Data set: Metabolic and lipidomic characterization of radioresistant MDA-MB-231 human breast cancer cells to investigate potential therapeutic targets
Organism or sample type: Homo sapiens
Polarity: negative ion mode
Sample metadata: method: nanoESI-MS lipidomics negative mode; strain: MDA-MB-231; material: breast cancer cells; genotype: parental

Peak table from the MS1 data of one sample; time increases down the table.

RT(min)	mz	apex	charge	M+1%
1.53	639.0	2.4e3	-	-
1.53	1014.4	2.3e3	-	-
1.53	863.7	5.5e3	-	-
1.53	616.0	4.9e3	-	-
1.53	886.6	4.8e3	-	-
1.53	559.9	4.1e3	-	-
1.53	888.8	3.4e3	-	-
1.53	640.1	3.0e3	-	-
1.53	559.3	5.1e3	-	-
1.53	595.8	3.8e3	-	-
1.53	773.6	2.6e3	-	-
1.53	1062.9	2.6e3	-	-
1.53	766.6	2.4e3	1	66
1.53	626.3	2.3e3	1	65
1.53	862.6	2.2e3	-	-
1.53	548.2	2.2e3	-	-
1.53	1012.2	2.1e3	-	-
1.53	509.0	5.5e3	-	-
1.53	614.1	3.5e3	-	-
1.53	833.0	2.4e3	-	-
1.53	539.9	2.1e3	-	-
1.54	598.7	2.6e3	-	-
1.54	567.5	3.5e3	-	-
1.54	784.1	3.6e3	-	-
1.54	889.5	2.8e3	-	-
1.54	806.8	2.8e3	-	-
1.54	818.4	5.3e3	-	-
1.54	810.2	3.5e3	-	-
1.54	810.7	2.9e3	-	-
1.54	1014.7	2.7e3	-	-
1.54	553.1	2.5e3	-	-
1.54	1086.9	2.1e3	-	-
1.55	718.7	5.0e3	-	-
1.55	591.9	4.4e3	1	55
1.55	792.5	2.3e3	-	-
1.55	837.5	2.2e3	-	-
1.55	621.1	2.2e3	-	-
1.55	757.4	2.1e3	-	-
1.55	484.1	2.1e3	-	-
1.55	611.2	5.1e3	-	-
1.55	510.1	3.8e3	-	-
1.55	551.2	3.4e3	-	-
1.55	833.6	3.2e3	-	-
1.55	871.5	2.5e3	-	-
1.55	619.0	2.4e3	-	-
1.55	599.8	2.3e3	-	-
1.55	812.7	2.2e3	-	-
1.55	884.7	2.1e3	-	-
1.55	790.3	4.7e3	-	-
1.55	631.1	3.0e3	-	-
1.55	762.1	2.7e3	-	-
1.55	744.6	2.2e3	-	-
1.55	639.8	3.1e3	-	-
1.55	764.6	2.5e3	-	-
1.55	830.4	2.1e3	-	-
1.55	588.0	4.7e3	-	-
1.55	758.2	4.5e3	-	-
1.55	864.5	3.6e3	-	-
1.55	809.7	3.6e3	-	-
1.55	551.0	3.5e3	-	-
1.55	834.5	3.5e3	-	-
1.55	757.8	3.2e3	-	-
1.55	833.4	2.9e3	-	-
1.55	606.1	2.4e3	-	-
1.55	831.2	2.4e3	-	-
1.55	883.4	2.2e3	-	-
1.55	1068.4	2.2e3	-	-
1.55	830.7	2.1e3	-	-
1.56	588.1	4.4e3	-	-
1.56	567.0	3.8e3	-	-
1.56	576.0	3.7e3	-	-
1.56	614.1	3.4e3	-	-
1.56	623.9	3.0e3	-	-
1.56	746.5	2.7e3	-	-
1.56	804.4	2.3e3	-	-
1.56	1065.6	2.3e3	-	-
1.56	609.7	4.2e3	-	-
1.56	719.5	3.1e3	-	-
1.56	816.5	2.8e3	-	-
1.56	590.6	2.7e3	-	-
1.56	569.2	2.7e3	-	-
1.56	631.0	2.6e3	-	-
1.56	632.7	2.4e3	-	-
1.56	776.8	2.1e3	-	-
1.56	596.2	5.3e3	-	-
1.56	511.1	5.1e3	-	-
1.56	818.6	4.4e3	-	-
1.56	580.1	4.4e3	-	-
1.56	790.6	4.0e3	-	-
1.56	600.1	3.5e3	-	-
1.56	615.0	3.4e3	-	-
1.56	615.1	3.0e3	-	-
1.56	748.2	2.5e3	-	-
1.56	508.4	2.4e3	-	-
1.56	886.6	5.2e3	-	-
1.56	552.1	2.9e3	-	-
1.56	1064.6	2.7e3	-	-
1.56	836.6	4.2e3	-	-
1.56	589.1	3.5e3	-	-
1.56	592.8	2.7e3	-	-
1.57	748.6	5.0e3	-	-
1.57	538.1	4.9e3	-	-
1.57	835.6	4.9e3	-	-
1.57	861.6	4.0e3	-	-
1.57	758.1	3.9e3	-	-
1.57	579.0	3.1e3	-	-
1.57	838.5	2.8e3	-	-
1.57	831.4	2.6e3	-	-
1.57	832.3	2.3e3	-	-
1.57	1068.9	2.1e3	-	-
1.57	808.0	4.9e3	-	-
1.57	775.6	2.9e3	-	-
1.57	1067.4	2.7e3	-	-
1.57	821.7	2.3e3	-	-
1.57	623.3	2.2e3	-	-
1.57	552.2	3.3e3	-	-
1.57	844.5	3.0e3	-	-
1.57	1040.0	3.0e3	-	-
1.57	784.6	2.8e3	-	-
1.57	591.5	2.7e3	-	-
1.57	757.4	2.2e3	-	-
1.57	1088.3	2.1e3	-	-
1.57	568.1	5.5e3	-	-
1.57	807.7	5.3e3	-	-
1.57	612.2	4.4e3	-	-
1.57	834.7	3.5e3	-	-
1.57	600.0	2.9e3	-	-
1.57	859.6	2.5e3	-	-
1.57	507.2	2.3e3	-	-
1.57	842.3	2.2e3	-	-
1.57	532.7	2.2e3	-	-
1.57	548.1	2.1e3	-	-
1.58	550.1	4.5e3	-	-
1.58	583.7	4.1e3	-	-
1.58	759.0	3.3e3	-	-
1.58	508.5	2.9e3	-	-
1.58	577.1	2.9e3	-	-
1.58	789.9	2.9e3	-	-
1.58	642.0	2.8e3	-	-
1.58	777.5	2.3e3	-	-
1.58	641.2	2.2e3	-	-
1.58	719.6	3.3e3	-	-
1.58	1068.0	2.6e3	-	-
1.58	618.4	2.1e3	-	-
1.58	888.6	4.1e3	-	-
1.58	607.1	4.1e3	-	-
1.58	550.2	4.0e3	-	-
1.58	615.2	2.9e3	-	-
1.58	617.2	2.7e3	-	-
1.58	792.5	2.6e3	-	-
1.58	732.2	2.5e3	-	-
1.58	640.6	2.4e3	-	-
1.58	846.5	2.6e3	-	-
1.58	1012.5	2.5e3	-	-
1.58	862.6	2.2e3	-	-
1.58	857.6	2.1e3	-	-
1.58	578.4	4.6e3	-	-
1.58	557.0	3.8e3	-	-
1.58	560.4	3.1e3	-	-
1.58	806.8	2.9e3	-	-
1.58	820.4	2.2e3	-	-
1.58	617.9	2.1e3	-	-
1.59	610.6	5.2e3	-	-
1.59	612.2	5.0e3	-	-
1.59	818.3	4.6e3	-	-
1.59	759.5	4.6e3	-	-
1.59	718.6	3.7e3	-	-
1.59	805.5	3.2e3	-	-
1.59	810.5	3.1e3	-	-
1.59	750.6	2.6e3	-	-
1.59	626.0	2.4e3	-	-
1.59	1062.2	2.4e3	1	101
1.59	845.6	2.1e3	-	-
1.59	1066.5	2.8e3	-	-
1.59	595.3	5.5e3	-	-
1.59	539.0	5.2e3	-	-
1.59	748.6	4.0e3	1	63
1.59	1064.7	2.8e3	-	-
1.59	630.3	2.4e3	-	-
1.59	1041.0	2.1e3	-	-
1.59	590.2	4.4e3	-	-
1.59	617.0	3.1e3	-	-
1.59	595.7	3.0e3	-	-
1.59	775.6	3.0e3	-	-
1.59	812.4	2.5e3	-	-
1.59	1068.5	2.4e3	1	62
1.59	791.4	2.4e3	-	-
1.59	837.5	2.3e3	-	-
1.59	593.2	4.3e3	-	-
1.59	587.5	4.2e3	-	-
1.59	808.3	3.5e3	-	-
1.59	606.1	3.1e3	-	-
1.59	864.5	3.1e3	-	-
1.59	597.2	3.0e3	-	-
1.59	1040.5	3.0e3	-	-
1.59	579.1	3.0e3	-	-
1.59	757.5	2.7e3	-	-
1.59	773.6	2.7e3	-	-
1.59	622.2	2.5e3	-	-
1.59	766.5	2.4e3	1	54
1.60	883.6	2.5e3	-	-
1.60	639.9	2.4e3	-	-
1.60	1065.3	2.4e3	-	-
1.60	890.6	2.3e3	-	-
1.60	616.0	5.4e3	-	-
1.60	582.2	4.1e3	-	-
1.60	861.7	3.7e3	-	-
1.60	832.6	2.8e3	-	-
1.60	721.6	2.7e3	-	-
1.60	626.2	2.3e3	-	-
1.60	633.3	2.1e3	-	-
1.60	819.5	3.1e3	-	-
1.60	1062.6	2.6e3	-	-
1.60	535.8	5.2e3	-	-
1.60	834.5	3.4e3	-	-
1.60	510.1	3.3e3	-	-
1.60	550.6	3.1e3	-	-
1.60	540.1	2.9e3	-	-
1.60	568.9	2.3e3	-	-
1.61	718.7	3.8e3	-	-
1.61	809.8	3.3e3	-	-
1.61	618.2	3.0e3	-	-
1.61	776.6	2.8e3	-	-
1.61	722.5	2.4e3	-	-
1.61	818.5	4.8e3	-	-
1.61	567.2	4.4e3	-	-
1.61	560.4	3.9e3	-	-
1.61	597.2	3.6e3	-	-
1.61	551.1	3.2e3	-	-
1.61	592.8	3.1e3	-	-
1.61	1066.5	2.9e3	-	-
1.61	633.0	2.9e3	-	-
1.61	806.5	2.8e3	-	-
1.61	1039.1	2.3e3	1	103
1.61	793.5	2.3e3	-	-
1.61	1038.9	2.2e3	-	-
1.61	1041.9	2.2e3	-	-
1.61	1088.6	2.1e3	-	-
1.61	789.5	5.3e3	-	-
1.61	888.6	3.9e3	-	-
1.61	784.6	3.3e3	-	-
1.61	833.5	3.0e3	-	-
1.61	642.2	2.6e3	-	-
1.61	745.6	2.3e3	-	-
1.61	484.2	2.2e3	-	-
1.61	859.5	2.1e3	-	-
1.61	596.5	5.1e3	1	49
1.61	1014.5	3.5e3	-	-
1.61	844.6	2.6e3	-	-
1.61	598.6	2.5e3	-	-
1.61	1012.6	2.3e3	-	-
1.61	766.3	2.2e3	-	-
1.61	1060.5	2.2e3	-	-
1.61	576.1	3.9e3	-	-
1.62	582.5	5.1e3	-	-
1.62	590.1	4.4e3	-	-
1.62	748.0	3.7e3	-	-
1.62	606.4	3.7e3	-	-
1.62	556.7	3.6e3	-	-
1.62	615.3	3.1e3	-	-
1.62	576.5	2.9e3	-	-
1.62	631.9	2.6e3	-	-
1.62	1064.6	2.1e3	-	-
1.62	763.5	2.2e3	-	-
1.62	775.9	2.2e3	1	76
1.62	635.8	2.1e3	-	-
1.62	716.6	2.0e3	-	-
1.62	567.2	4.2e3	-	-
1.62	589.6	3.3e3	-	-
1.62	614.1	3.2e3	-	-
1.62	833.9	3.0e3	-	-
1.62	722.6	2.7e3	-	-
1.62	732.5	2.3e3	-	-
1.62	623.5	2.1e3	-	-
1.62	889.6	2.8e3	-	-
1.62	641.0	2.2e3	-	-
1.62	744.6	2.4e3	-	-
1.62	749.5	2.3e3	-	-
1.62	1042.5	2.1e3	-	-
1.62	872.5	2.1e3	-	-
1.63	790.4	4.6e3	-	-
1.63	583.3	4.3e3	-	-
1.63	598.2	3.1e3	-	-
1.63	758.7	2.6e3	-	-
1.63	812.6	2.4e3	-	-
1.63	807.6	5.2e3	-	-
1.63	592.4	4.0e3	-	-
1.63	580.8	3.2e3	-	-
1.63	837.6	2.5e3	1	81
1.63	761.9	2.5e3	-	-
1.63	1038.4	2.3e3	-	-
1.63	591.8	3.5e3	-	-
1.63	810.3	2.6e3	-	-
1.63	576.2	4.3e3	-	-
1.63	589.1	3.5e3	-	-
1.63	508.6	3.3e3	-	-
1.63	633.2	3.3e3	-	-
1.63	569.2	2.6e3	-	-
1.63	1064.7	2.2e3	-	-
1.63	811.8	2.1e3	-	-
1.64	807.7	5.3e3	1	66
1.64	588.0	4.7e3	-	-
1.64	784.9	3.8e3	-	-
1.64	762.4	3.0e3	-	-
1.64	885.1	2.9e3	-	-
1.64	831.8	2.7e3	-	-
1.64	791.5	2.6e3	-	-
1.64	624.1	2.3e3	-	-
1.64	606.9	4.5e3	-	-
1.64	783.9	3.6e3	-	-
1.64	534.4	3.5e3	-	-
1.64	606.3	3.0e3	-	-
1.64	632.4	2.9e3	-	-
1.64	584.0	5.6e3	-	-
1.64	589.9	3.6e3	-	-
1.64	630.2	3.4e3	-	-
1.64	581.1	3.0e3	-	-
1.64	831.5	2.7e3	-	-
1.64	626.4	2.4e3	-	-
1.64	1039.1	2.4e3	-	-
1.64	831.7	2.4e3	-	-
1.64	776.6	2.4e3	-	-
1.64	846.6	2.2e3	-	-
1.64	835.6	5.2e3	-	-
1.64	616.2	5.1e3	-	-
1.64	784.0	4.2e3	-	-
1.64	580.2	3.8e3	-	-
1.64	591.3	3.5e3	-	-
1.64	595.6	3.1e3	-	-
1.64	820.5	2.7e3	-	-
1.64	863.2	2.6e3	-	-
1.64	883.5	2.5e3	1	64
1.64	1067.9	2.4e3	-	-
1.64	1067.4	2.4e3	-	-
1.64	747.6	4.9e3	-	-
1.64	835.9	4.1e3	-	-
1.64	509.4	4.1e3	-	-
1.64	600.1	3.4e3	-	-
1.64	750.6	3.0e3	1	53
1.65	577.8	4.6e3	-	-
1.65	808.5	4.0e3	-	-
1.65	718.6	3.5e3	-	-
1.65	887.1	3.3e3	-	-
1.65	805.5	3.2e3	-	-
1.65	579.8	3.2e3	-	-
1.65	834.4	3.0e3	-	-
1.65	550.9	2.8e3	-	-
1.65	590.8	2.6e3	-	-
1.65	642.2	2.6e3	-	-
1.65	777.4	2.3e3	-	-
1.65	647.1	2.2e3	-	-
1.65	534.0	3.1e3	-	-
1.65	595.8	3.0e3	-	-
1.65	719.6	2.7e3	-	-
1.65	816.5	2.3e3	-	-
1.65	640.3	2.3e3	-	-
1.65	1042.9	2.1e3	-	-
1.65	774.5	3.3e3	-	-
1.65	806.4	3.0e3	-	-
1.65	618.0	2.9e3	-	-
1.65	631.2	2.9e3	-	-
1.65	748.3	2.9e3	-	-
1.65	888.8	2.8e3	-	-
1.65	552.5	2.8e3	-	-
1.65	600.0	2.8e3	-	-
1.65	774.6	2.8e3	-	-
1.65	618.4	2.6e3	-	-
1.65	1037.6	2.2e3	-	-
1.65	859.4	2.2e3	-	-
1.65	1040.7	3.3e3	-	-
1.65	790.5	4.3e3	-	-
1.65	836.5	3.5e3	-	-
1.65	630.5	2.7e3	-	-
1.65	557.8	2.6e3	-	-
1.65	1040.8	2.6e3	-	-
1.65	819.7	2.5e3	-	-
1.65	622.2	2.2e3	-	-
1.65	834.9	2.1e3	-	-
1.66	612.2	4.4e3	1	59
1.66	591.7	3.4e3	-	-
1.66	1012.5	2.5e3	-	-
1.66	538.1	5.3e3	-	-
1.66	597.3	3.2e3	-	-
1.66	861.8	2.8e3	-	-
1.66	580.3	3.6e3	-	-
1.66	511.7	3.0e3	-	-
1.66	613.7	2.9e3	-	-
1.66	811.0	2.4e3	-	-
1.66	561.5	5.0e3	-	-
1.66	614.3	3.4e3	-	-
1.66	1013.7	2.6e3	1	76
1.66	820.6	2.6e3	1	59
1.66	830.7	2.4e3	-	-
1.66	844.5	2.4e3	-	-
1.66	623.3	2.3e3	-	-
1.66	783.4	2.2e3	-	-
1.66	626.4	2.1e3	-	-
1.66	569.4	2.0e3	-	-
1.67	607.2	4.5e3	-	-
1.67	761.6	3.9e3	-	-
